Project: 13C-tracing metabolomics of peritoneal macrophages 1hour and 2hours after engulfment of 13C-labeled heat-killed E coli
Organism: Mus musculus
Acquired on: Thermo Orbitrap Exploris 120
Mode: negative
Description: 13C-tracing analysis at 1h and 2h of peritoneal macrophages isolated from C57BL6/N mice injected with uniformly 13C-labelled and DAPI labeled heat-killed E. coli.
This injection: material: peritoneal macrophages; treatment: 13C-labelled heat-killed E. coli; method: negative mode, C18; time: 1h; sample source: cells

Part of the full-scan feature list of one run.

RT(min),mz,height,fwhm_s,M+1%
1.24,126.965,4.4e5,1,-
1.24,136.892,1.8e5,3,-
1.25,126.965,4.3e5,2,-
1.25,96.970,3.1e5,1,-
1.25,93.021,1.1e5,6,-
1.25,235.109,1.0e5,12,-
1.26,187.010,2.1e5,6,-
1.26,234.976,7.5e5,4,-
1.27,141.017,7.3e5,2,-
1.27,75.009,9.9e4,1,-
1.27,98.025,8.5e4,6,-
1.29,83.025,2.5e5,9,-
1.30,141.017,7.0e5,1,-
1.30,127.001,4.1e5,4,-
1.30,96.970,3.0e5,5,-
1.30,159.894,1.4e5,29,-
1.31,187.010,2.1e5,4,-
1.31,292.167,1.6e5,15,-
1.31,93.021,1.2e5,2,-
1.32,234.976,7.5e5,2,-
1.32,141.017,6.9e5,2,-
1.33,75.009,1.2e5,6,-
1.33,94.981,8.7e4,16,-
1.33,134.895,5.7e5,4,-
1.33,126.965,4.4e5,2,-
1.34,101.024,1.3e5,1,-
1.34,80.917,3.9e5,9,-
1.34,143.916,1.7e5,55,-
1.34,101.024,1.4e5,7,-
1.34,114.934,1.1e5,26,-
1.35,112.986,3.1e5,7,-
1.35,126.965,4.3e5,2,-
1.36,187.010,2.0e5,2,-
1.36,93.021,1.1e5,6,-
1.37,234.976,7.9e5,3,-
1.37,156.895,1.2e5,15,-
1.38,126.965,4.4e5,3,-
1.39,187.010,2.1e5,2,-
1.40,221.093,3.3e5,22,-
1.40,103.040,2.7e5,15,-
1.41,234.976,7.5e5,3,-
1.42,141.017,7.0e5,8,-
1.43,134.895,6.2e5,1,-
1.43,112.986,3.1e5,3,-
1.44,136.892,1.4e5,2,-
1.44,93.021,1.1e5,2,-
1.45,158.893,8.2e4,2,-
1.45,126.965,4.2e5,4,-
1.47,101.024,1.4e5,3,-
1.48,136.892,1.9e5,2,-
1.48,103.040,2.6e5,4,-
1.49,93.021,1.1e5,2,-
1.50,126.965,4.1e5,2,-
1.51,159.894,1.3e5,12,-
1.51,101.024,1.3e5,2,-
1.52,112.986,3.4e5,3,-
1.52,103.040,2.7e5,7,-
1.52,83.025,2.3e5,7,-
1.52,75.009,1.1e5,7,-
1.52,126.965,4.4e5,3,-
1.52,68.014,1.0e5,14,-
1.55,234.976,7.4e5,3,-
1.55,141.017,7.3e5,3,-
1.55,177.968,3.2e5,49,-
1.55,156.895,1.0e5,3,-
1.55,93.021,1.1e5,5,-
1.56,136.892,1.7e5,6,-
1.57,141.017,7.0e5,2,-
1.57,134.895,4.9e5,6,-
1.57,80.917,3.7e5,11,-
1.58,126.965,4.2e5,4,-
1.59,187.010,2.2e5,12,-
1.60,156.895,1.0e5,2,-
1.60,141.017,7.2e5,3,-
1.60,96.970,1.3e5,2,-
1.61,75.009,9.8e4,5,-
1.62,234.976,7.6e5,6,-
1.62,174.955,1.6e5,63,5
1.62,96.970,1.2e5,1,-
1.63,126.965,4.4e5,2,-
1.63,93.021,1.1e5,1,-
1.64,141.017,7.6e5,1,-
1.64,101.024,1.4e5,2,6
1.64,156.895,9.0e4,5,-
1.65,80.917,3.6e5,1,-
1.65,112.986,3.4e5,5,-
1.65,96.970,1.1e5,1,-
1.65,136.892,1.3e5,2,-
1.65,176.970,8.9e4,65,-
1.65,177.968,3.3e5,15,5
1.66,187.098,1.2e5,3,-
1.66,83.025,2.5e5,12,-
1.66,96.970,9.3e4,3,-
1.67,134.895,3.4e5,2,-
1.67,221.958,2.5e5,61,-
1.67,849.392,2.4e5,1,10
1.67,202.987,1.6e5,42,-
1.67,849.726,1.3e5,1,-
1.68,220.960,1.7e5,66,-
1.68,784.150,1.3e5,1,-
